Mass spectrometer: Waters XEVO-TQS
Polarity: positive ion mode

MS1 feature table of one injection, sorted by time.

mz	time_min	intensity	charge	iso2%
199.191	3.35	2.6e6	-	-
223.973	3.35	2.4e6	-	-
353.123	3.38	7.1e6	-	-
353.379	3.38	6.5e6	-	-
353.251	3.38	5.9e6	-	-
352.995	3.38	5.2e6	-	-
353.315	3.38	5.2e6	-	-
353.059	3.38	4.9e6	-	-
616.838	3.38	3.4e6	-	-
615.621	3.38	2.9e6	-	-
616.966	3.38	2.5e6	-	-
352.867	3.42	6.2e6	-	-
199.063	3.42	2.7e6	-	-
217.121	3.42	2.4e6	-	-
309.135	3.42	2.2e6	-	-
99.548	3.45	3.6e6	-	-
118.184	3.45	3.5e6	-	-
148.090	3.45	3.5e6	-	-
199.255	3.45	2.8e6	-	-
139.253	3.45	2.7e6	-	-
223.909	3.45	2.6e6	-	-
113.829	3.45	2.4e6	-	-
344.095	3.45	2.2e6	-	-
144.312	3.48	9.4e6	-	-
178.636	3.48	4.7e6	-	-
161.154	3.48	4.5e6	-	-
161.090	3.48	4.0e6	-	-
73.611	3.48	3.8e6	-	-
148.154	3.48	3.8e6	-	-
123.243	3.48	3.7e6	-	-
161.218	3.48	3.5e6	-	-
199.384	3.48	3.4e6	-	-
114.405	3.48	3.3e6	-	-
222.564	3.48	3.1e6	-	-
114.213	3.48	3.1e6	-	-
114.341	3.48	2.8e6	-	-
129.071	3.48	2.8e6	-	-
149.691	3.48	2.7e6	-	-
158.016	3.48	2.6e6	-	-
149.307	3.48	2.5e6	-	-
